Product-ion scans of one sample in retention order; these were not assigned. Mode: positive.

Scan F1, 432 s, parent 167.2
Product m/z = 57.0 85.0 103.1 121.1 126.1 144.1 167.2
RA = 9 100 19 8 17 10 3

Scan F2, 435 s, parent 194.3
Product m/z = 58.1 71.0 107.2 110.1 112.1 112.1 130.1 130.2 135.2 148.2 153.2 173.5 176.2 194.3
RA = 23 4 12 6 7 5 15 4 87 6 7 16 3 100

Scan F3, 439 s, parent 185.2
Product m/z = 57.0 85.0 92.6 103.1 116.9 117.1 118.1 121.1 121.1 126.1 144.1 159.4 173.5 175.9
RA = 5 100 3 23 3 7 9 4 6 13 13 3 8 3

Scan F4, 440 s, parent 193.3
Product m/z = 58.1 59.1 75.1 83.1 91.1 101.1 106.1 108.1 119.2 128.1 129.1 173.5 193.3 193.3
RA = 7 7 40 7 100 5 5 29 21 16 25 9 7 21

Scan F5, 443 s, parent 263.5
Product m/z = 58.1 83.1 100.2 108.2 125.2 148.2 173.5 207.3 263.5
RA = 3 3 2 2 12 6 4 100 79

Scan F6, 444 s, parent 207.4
Product m/z = 57.0 57.1 85.0 89.1 103.1 121.1 126.1 144.1 162.2 167.2
RA = 3 4 100 6 19 7 22 22 4 10

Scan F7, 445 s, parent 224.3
Product m/z = 57.0 58.1 60.1 79.1 91.1 93.2 114.1 119.2 121.2 132.1 142.1 160.1 165.2 224.4
RA = 6 13 7 18 10 63 59 6 22 9 31 14 42 100

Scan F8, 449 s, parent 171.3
Product m/z = 55.1 62.4 72.1 79.7 83.2 89.0 89.2 98.7 126.1 127.2 131.1 133.5 149.1 171.3
RA = 22 2 82 2 25 3 57 2 3 2 3 2 5 100

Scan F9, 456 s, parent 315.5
Product m/z = 85.2 103.1 105.1 128.0 144.6 149.1 149.2 150.2 173.5 233.2 254.1 276.3 312.1 315.5
RA = 4 4 12 5 5 4 43 7 8 5 5 5 5 100

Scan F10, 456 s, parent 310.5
Product m/z = 59.1 97.6 101.2 102.2 130.5 135.2 149.2 161.3 173.5 209.3 226.3 237.3 258.8 265.3
RA = 11 4 100 4 4 7 4 10 16 8 4 7 4 4

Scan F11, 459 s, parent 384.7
Product m/z = 99.2 117.2 137.2 173.5 173.5 175.3 193.3 223.7 233.4 251.4 361.4 367.6 368.6 384.4
RA = 6 100 5 12 16 34 8 5 11 8 15 65 11 11

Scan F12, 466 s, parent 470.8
Product m/z = 92.8 93.3 129.2 169.9 173.5 207.2 215.3 216.3 259.4 303.5 327.4 347.6 435.7 453.7
RA = 5 5 5 5 37 6 100 11 14 6 5 5 19 10

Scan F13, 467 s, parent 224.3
Product m/z = 58.1 60.1 79.1 91.1 93.2 114.1 121.2 132.1 142.1 155.1 160.1 165.2 183.2 224.4
RA = 16 7 21 11 66 52 24 27 17 18 25 41 17 100

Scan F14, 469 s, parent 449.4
Product m/z = 173.5 173.5 385.3 388.3 413.3 413.3 414.3 431.3 432.3 449.4
RA = 6 4 5 5 2 100 13 43 8 15

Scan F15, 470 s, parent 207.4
Product m/z = 57.0 57.1 85.0 89.1 103.1 121.1 126.1 144.1 167.2
RA = 3 2 100 4 21 8 19 15 3

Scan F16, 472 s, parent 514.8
Product m/z = 89.1 133.2 173.5 176.1 197.3 215.3 216.3 259.4 303.5 304.5 479.8 480.8 497.8 514.8
RA = 7 4 27 4 5 100 11 15 7 4 18 4 9 4

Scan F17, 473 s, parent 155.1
Product m/z = 55.1 58.2 69.2 73.0 73.1 85.1 91.0 99.5 102.0 109.8 114.1 114.2 132.1 155.3
RA = 9 6 7 20 42 13 27 6 6 6 38 32 13 100

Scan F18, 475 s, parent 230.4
Product m/z = 55.1 69.1 76.6 81.2 83.2 93.2 100.2 111.2 122.1 149.3 166.3 173.5 194.3 212.4
RA = 8 18 7 9 19 11 8 9 8 29 22 13 17 100

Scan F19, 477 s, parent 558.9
Product m/z = 89.1 133.2 173.5 173.5 215.3 216.3 259.4 260.4 303.5 347.6 523.8 524.8 541.9 558.9
RA = 10 5 16 12 100 12 18 5 17 7 22 10 12 6

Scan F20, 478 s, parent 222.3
Product m/z = 58.1 59.1 91.1 112.1 118.2 119.2 130.1 135.2 140.1 163.2 173.5 178.3 222.3 222.4
RA = 50 7 36 22 15 46 9 37 9 27 9 44 100 8

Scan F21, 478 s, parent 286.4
Product m/z = 115.7 158.2 159.2 173.5 173.5 212.3 214.3 230.3 273.4 286.4
RA = 2 100 3 4 3 19 4 60 2 100

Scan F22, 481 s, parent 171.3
Product m/z = 55.1 67.2 67.9 72.1 73.7 83.2 89.0 89.2 107.4 130.3 149.1 162.2 171.3
RA = 25 3 2 72 2 22 3 57 2 3 3 2 100

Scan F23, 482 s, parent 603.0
Product m/z = 89.1 125.2 133.2 173.5 213.0 215.3 216.3 259.4 303.5 347.5 567.9 568.9 585.9 603.0
RA = 10 4 10 37 4 100 14 19 16 5 12 5 6 15

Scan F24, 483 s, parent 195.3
Product m/z = 72.0 72.0 73.0 89.1 91.0 110.1 114.1 132.1 133.2 136.2 138.2 173.5 195.3 195.3
RA = 11 17 37 98 17 18 100 18 18 20 12 16 20 37

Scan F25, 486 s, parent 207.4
Product m/z = 57.0 57.1 85.0 89.1 103.1 121.1 126.1 144.1 162.2 167.2 185.2
RA = 3 2 100 3 18 8 23 23 4 11 2

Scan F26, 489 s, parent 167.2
Product m/z = 57.0 85.0 103.1 121.1 126.1 144.1 167.2
RA = 9 100 19 9 15 10 5

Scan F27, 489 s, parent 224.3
Product m/z = 57.0 58.1 60.1 79.1 91.1 93.2 114.1 121.2 132.1 142.1 155.1 160.1 165.2 224.4
RA = 6 14 8 20 12 61 72 24 10 40 6 16 39 100

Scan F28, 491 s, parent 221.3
Product m/z = 57.0 61.7 65.4 98.1 120.2 134.1 157.2 173.5 173.5 177.2 181.4 215.9 221.3 221.4
RA = 8 4 4 5 17 6 4 5 13 21 4 4 100 8

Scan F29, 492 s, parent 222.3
Product m/z = 58.1 59.1 91.1 112.1 118.2 119.2 130.1 135.2 158.1 163.2 173.5 178.3 222.3 222.3
RA = 45 11 25 15 13 46 7 29 11 22 20 40 7 100

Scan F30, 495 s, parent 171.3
Product m/z = 55.1 62.8 68.4 72.1 83.2 89.0 89.2 97.3 106.4 130.3 148.4 149.1 149.6 171.3
RA = 23 3 3 70 21 5 58 3 3 6 2 5 3 100

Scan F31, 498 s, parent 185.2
Product m/z = 85.0 103.1 117.1 118.1 121.1 121.1 126.1 131.4 140.1 144.1 162.2 167.2 173.5 173.5
RA = 100 20 16 11 7 8 29 6 10 17 6 9 20 14

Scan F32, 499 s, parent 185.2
Product m/z = 81.8 85.0 103.1 117.1 118.1 121.1 126.1 134.5 144.1 149.5 162.2 173.5 177.0 181.4
RA = 6 100 22 12 14 5 9 5 12 5 8 11 5 5

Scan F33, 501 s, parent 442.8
Product m/z = 110.8 115.2 117.2 118.2 145.2 146.8 173.5 175.3 176.3 233.4 239.4 251.4 425.7 426.7
RA = 4 9 100 5 4 5 13 46 4 25 4 12 69 14

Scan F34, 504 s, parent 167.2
Product m/z = 57.0 85.0 103.1 121.1 126.1 144.1 162.2 167.2
RA = 11 100 20 9 16 11 3 5

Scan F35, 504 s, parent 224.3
Product m/z = 58.1 60.1 79.1 91.1 93.2 98.1 114.1 121.2 132.1 142.1 155.1 160.1 165.2 224.4
RA = 15 8 20 10 63 7 75 24 11 37 7 17 39 100

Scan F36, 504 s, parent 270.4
Product m/z = 70.1 86.1 114.1 126.2 150.2 157.2 167.2 168.3 196.3 199.2 214.3 252.4 255.4 270.4
RA = 9 14 4 31 7 5 5 61 53 4 60 23 4 100

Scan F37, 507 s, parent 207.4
Product m/z = 57.0 85.0 89.1 103.1 121.1 126.1 144.1 162.2 167.2 185.2
RA = 3 100 3 18 7 27 21 4 12 2

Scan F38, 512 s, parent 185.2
Product m/z = 58.0 85.0 103.1 117.1 118.1 121.1 121.1 126.1 140.1 141.1 144.1 167.2 173.5 173.5
RA = 6 100 15 13 22 10 9 22 10 15 15 8 10 6

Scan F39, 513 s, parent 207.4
Product m/z = 57.0 85.0 89.1 103.1 121.1 126.1 144.1 167.2
RA = 2 100 2 21 8 22 16 4

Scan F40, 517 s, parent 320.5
Product m/z = 109.0 112.5 113.2 121.8 129.2 142.3 173.5 219.3 224.1 232.9 279.4 280.4 303.4
RA = 5 5 100 5 8 4 22 14 4 5 45 9 7

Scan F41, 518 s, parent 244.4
Product m/z = 55.1 69.1 81.2 83.2 95.2 97.2 107.2 121.2 163.3 173.3 180.4 181.3 198.4 226.4
RA = 6 5 12 11 9 7 7 7 14 5 26 7 6 100

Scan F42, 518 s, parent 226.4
Product m/z = 55.1 69.1 81.2 83.2 85.0 95.2 107.2 118.1 144.1 162.2 163.3 180.4 208.4 226.4
RA = 32 24 34 38 61 31 24 27 28 29 36 83 36 100

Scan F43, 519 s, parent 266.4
Product m/z = 63.8 68.2 72.1 82.7 95.2 100.2 118.2 157.0 162.2 173.5 180.4 225.4 226.4 266.4
RA = 6 5 6 6 6 9 6 6 9 29 7 42 16 100

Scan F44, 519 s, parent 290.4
Product m/z = 122.0 126.1 140.1 146.9 151.1 151.3 163.2 167.1 173.5 222.2 265.3 267.3 277.3 290.4
RA = 6 17 5 7 10 9 15 9 10 6 18 100 13 33

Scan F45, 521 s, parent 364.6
Product m/z = 69.1 84.5 89.1 89.8 113.2 114.2 129.2 143.1 151.2 173.5 180.8 277.2 300.4 311.1
RA = 5 4 7 4 100 8 16 4 4 21 4 4 7 5

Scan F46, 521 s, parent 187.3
Product m/z = 55.1 83.2 88.1 105.2 142.2 187.3
RA = 14 29 100 4 3 49

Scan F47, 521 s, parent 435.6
Product m/z = 71.1 167.1 173.5 249.3 265.3 267.3 268.3 277.3 290.4 294.4 308.3 390.5 391.5 435.6
RA = 6 4 5 4 8 100 6 8 21 5 13 24 4 92

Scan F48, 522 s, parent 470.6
Product m/z = 98.2 104.1 153.3 173.5 185.3 186.3 187.3 337.4 346.5 401.6 402.6 434.6 435.6 470.6
RA = 84 30 12 9 53 100 8 9 7 60 10 18 7 11

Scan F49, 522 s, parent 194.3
Product m/z = 58.1 71.0 71.0 102.1 107.2 110.1 112.1 112.1 112.1 130.1 135.2 149.2 173.5 194.3
RA = 20 4 4 8 9 4 11 6 3 19 87 4 5 100

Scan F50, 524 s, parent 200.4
Product m/z = 56.0 60.1 114.1 115.1 118.1 132.1 136.1 138.1 154.1 159.1 173.5 177.1 200.2 200.4
RA = 26 12 5 45 5 4 10 22 5 13 7 5 5 100

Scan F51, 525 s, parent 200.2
Product m/z = 56.0 74.2 114.1 115.1 118.1 129.1 136.1 138.1 154.1 159.1 173.5 177.1 200.2 200.4
RA = 68 10 12 100 10 10 24 57 17 37 13 18 8 97

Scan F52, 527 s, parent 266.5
Product m/z = 83.2 85.0 87.1 95.2 99.4 100.2 132.3 162.2 173.5 210.4 215.7 225.4 266.4 266.5
RA = 6 7 92 4 4 7 4 6 15 100 4 29 4 58

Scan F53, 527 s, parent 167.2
Product m/z = 57.0 85.0 103.1 107.2 121.1 126.1 144.1 162.2 167.2
RA = 11 100 19 2 8 19 13 3 6

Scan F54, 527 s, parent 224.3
Product m/z = 58.1 60.1 79.1 91.1 93.2 98.1 114.1 121.2 132.1 142.1 155.1 160.1 165.2 224.4
RA = 14 9 19 12 64 7 77 28 12 43 6 17 38 100

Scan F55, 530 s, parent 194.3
Product m/z = 58.1 107.1 107.2 110.1 112.1 112.1 130.1 135.2 153.2 153.2 171.2 173.5 176.2 194.3
RA = 20 4 16 6 8 4 18 100 4 8 4 7 7 93

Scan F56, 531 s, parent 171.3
Product m/z = 52.6 55.1 56.3 57.3 72.1 75.1 83.2 89.0 89.2 98.8 130.3 131.1 149.1 171.3
RA = 4 26 4 4 94 4 20 11 79 5 4 7 6 100

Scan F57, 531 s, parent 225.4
Product m/z = 85.0 93.2 94.2 103.1 114.1 117.1 118.1 141.1 144.1 162.1 162.2 166.2 225.4 225.4
RA = 100 16 24 24 20 24 70 18 58 35 44 15 70 22

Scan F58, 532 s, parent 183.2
Product m/z = 57.0 60.0 73.0 91.0 114.1 119.1 132.1 142.1 142.1 155.1 160.1 173.5 183.2 183.4
RA = 14 12 24 8 100 47 42 11 44 52 14 10 14 7

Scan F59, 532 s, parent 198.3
Product m/z = 56.0 73.0 74.2 83.1 91.0 93.1 97.1 108.1 115.1 136.1 138.1 154.1 159.1 173.5
RA = 55 10 9 9 10 13 26 10 100 41 20 9 29 10

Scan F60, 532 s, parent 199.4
Product m/z = 56.0 72.1 74.2 83.1 91.1 97.1 100.2 108.1 109.2 115.1 136.1 159.1 199.3 199.4
RA = 44 11 100 11 13 18 35 8 10 66 25 23 72 38

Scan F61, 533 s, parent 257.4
Product m/z = 83.1 84.1 93.1 108.2 125.2 173.5 200.3 201.3 257.4
RA = 4 2 9 2 3 4 56 100 81

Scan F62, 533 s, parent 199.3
Product m/z = 55.1 56.0 72.1 74.2 83.1 83.2 91.1 100.2 109.2 115.1 159.1 173.5 199.3 199.4
RA = 7 10 11 100 10 11 9 28 7 19 8 8 64 30

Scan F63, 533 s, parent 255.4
Product m/z = 83.1 84.1 91.1 108.2 109.2 125.2 198.3 199.3 200.3 255.4
RA = 6 2 8 3 2 3 70 100 9 91

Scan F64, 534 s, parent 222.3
Product m/z = 58.1 59.1 91.1 107.2 112.1 118.2 119.2 135.2 153.1 158.1 163.2 173.5 178.3 222.3
RA = 53 7 35 7 19 10 42 35 9 8 20 11 37 100

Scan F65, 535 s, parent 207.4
Product m/z = 57.0 85.0 89.1 103.1 121.1 126.1 144.1 167.2
RA = 2 100 2 20 7 22 17 4

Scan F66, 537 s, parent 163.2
Product m/z = 53.6 58.0 61.2 64.0 68.1 78.9 80.1 85.7 95.1 105.1 105.1 120.0 139.8 163.2
RA = 2 3 2 2 3 2 2 2 10 100 5 2 2 21

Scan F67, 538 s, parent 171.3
Product m/z = 53.0 55.1 57.1 70.1 72.1 83.2 89.0 89.2 107.3 130.2 130.3 134.2 149.1 171.3
RA = 4 22 3 4 78 23 4 63 4 4 7 4 6 100

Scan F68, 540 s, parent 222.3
Product m/z = 58.1 91.1 112.1 118.2 119.2 130.1 135.2 140.1 153.1 158.1 163.2 178.3 181.2 222.3
RA = 40 26 18 9 41 8 29 7 8 8 19 41 10 100

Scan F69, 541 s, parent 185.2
Product m/z = 85.0 100.1 103.1 117.1 118.1 121.1 121.1 126.1 141.1 144.1 144.1 146.8 173.5 176.1
RA = 100 7 18 15 26 9 6 14 6 6 18 8 16 6

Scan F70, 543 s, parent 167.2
Product m/z = 57.0 85.0 103.1 121.1 126.1 144.1 167.2
RA = 10 100 16 8 20 11 8

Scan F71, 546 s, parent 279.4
Product m/z = 76.7 85.0 146.8 171.8 172.1 173.5 201.2 202.3 210.4 216.1 216.2 217.2 219.3 220.3
RA = 16 29 23 17 23 44 22 22 32 32 23 50 47 100

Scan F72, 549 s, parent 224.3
Product m/z = 58.1 60.1 79.1 91.1 93.2 114.1 121.2 132.1 142.1 155.1 160.1 165.2 183.2 224.4
RA = 14 8 18 11 67 56 26 22 18 24 23 43 21 100

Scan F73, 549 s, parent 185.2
Product m/z = 56.4 58.8 85.0 99.1 100.1 103.1 117.1 118.1 121.1 126.1 140.1 144.1 173.5 174.7
RA = 6 6 100 6 8 19 16 30 9 19 6 16 11 6

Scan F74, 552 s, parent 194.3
Product m/z = 58.1 102.1 107.2 112.1 112.1 130.1 130.1 135.2 148.2 153.2 173.5 173.5 176.2 194.3
RA = 24 7 13 7 5 5 10 100 7 12 4 10 7 91

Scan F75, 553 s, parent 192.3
Product m/z = 87.1 100.1 105.1 109.2 110.1 118.2 119.2 123.2 128.1 141.2 146.2 151.2 169.2 192.3
RA = 14 33 19 7 7 17 93 14 100 10 34 64 21 67

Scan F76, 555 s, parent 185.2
Product m/z = 61.3 69.0 85.0 99.1 103.1 117.1 118.1 121.1 121.1 126.1 144.1 146.8 153.9 173.5
RA = 5 5 100 8 16 11 24 11 6 5 7 7 5 10

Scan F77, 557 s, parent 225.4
Product m/z = 85.0 93.2 94.2 117.1 118.1 126.1 141.1 144.1 162.1 162.2 185.2 185.2 225.4 225.4
RA = 100 23 23 21 64 20 44 29 26 44 22 32 79 47

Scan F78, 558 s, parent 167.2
Product m/z = 57.0 85.0 103.1 121.1 126.1 126.2 144.1 167.2
RA = 12 100 16 8 19 3 14 7

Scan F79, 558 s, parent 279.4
Product m/z = 121.9 131.0 143.9 149.2 172.1 173.5 201.2 216.1 216.2 219.3 220.3 238.2 239.2 279.4
RA = 1 1 1 3 2 2 11 2 1 33 1 1 1 100

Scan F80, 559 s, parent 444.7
Product m/z = 107.6 129.2 135.2 147.0 147.2 173.3 173.5 234.3 235.3 295.1 370.2 427.6 428.6 437.0
RA = 2 3 4 3 3 15 17 100 11 2 2 54 11 2

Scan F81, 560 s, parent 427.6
Product m/z = 71.2 85.2 101.2 102.2 129.2 135.2 147.2 173.3 173.5 173.5 234.3 235.3 269.5 427.6
RA = 8 10 53 12 9 5 10 21 21 12 100 9 7 19

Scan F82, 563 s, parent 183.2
Product m/z = 57.0 60.0 73.0 91.0 114.1 119.1 123.2 132.1 142.1 142.1 155.1 160.1 173.5 183.2
RA = 17 22 19 10 100 88 11 51 10 86 46 14 17 13

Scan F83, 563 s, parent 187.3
Product m/z = 55.1 59.1 61.9 83.2 88.1 105.2 114.0 119.1 123.3 136.9 142.2 147.1 173.5 187.3
RA = 16 3 3 28 100 5 3 4 3 3 3 3 8 45

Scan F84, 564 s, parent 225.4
Product m/z = 85.0 93.2 94.2 100.2 114.1 117.1 118.1 141.1 144.1 144.1 162.1 162.2 225.4 225.4
RA = 100 20 24 19 18 22 86 21 19 47 38 45 62 54

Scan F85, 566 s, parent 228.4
Product m/z = 55.1 67.1 69.1 81.2 83.2 93.2 95.2 97.2 109.2 119.2 120.1 133.2 175.3 193.3
RA = 31 43 20 48 36 9 100 19 50 10 13 12 53 28

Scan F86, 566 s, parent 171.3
Product m/z = 50.8 55.1 57.6 63.1 63.8 72.1 83.2 89.0 89.2 104.0 130.3 131.1 157.2 171.3
RA = 3 23 3 3 3 80 15 4 59 3 6 3 3 100

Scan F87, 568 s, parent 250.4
Product m/z = 59.1 69.5 72.4 85.0 124.1 126.1 144.1 145.1 167.2 173.5 204.1 227.2 250.2 250.4
RA = 13 7 8 42 9 19 15 8 10 48 10 10 8 100

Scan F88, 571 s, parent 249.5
Product m/z = 57.1 59.1 85.0 100.2 103.1 121.1 126.1 144.1 162.2 167.2 173.5 185.2 227.2 249.5
RA = 12 52 100 2 17 8 37 38 5 21 4 3 3 5

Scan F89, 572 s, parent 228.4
Product m/z = 55.1 67.1 69.1 81.2 83.2 93.2 95.2 97.2 109.2 120.1 133.2 175.3 193.4 228.4
RA = 31 42 21 46 30 12 100 21 59 11 14 47 21 10

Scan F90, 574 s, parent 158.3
Product m/z = 57.1 58.1 74.0 100.2 101.4 101.5 102.2 103.7 111.9 133.3 136.0 158.3 158.3 158.3
RA = 33 4 2 2 2 2 46 2 3 2 2 11 100 2

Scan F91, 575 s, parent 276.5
Product m/z = 67.1 81.2 89.1 107.2 109.2 133.2 151.2 173.5 173.5 194.1 212.2 235.2 235.2 276.6
RA = 15 7 91 7 11 21 100 15 6 12 19 5 14 26

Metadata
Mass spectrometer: Orbitrap ID-X
This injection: method: Orbitrap ID-X, positive mode, MS2; run type: blank
Dataset: DOM Interlab-LCMS 2021 - lab13
Keywords: DOM, Interlab study
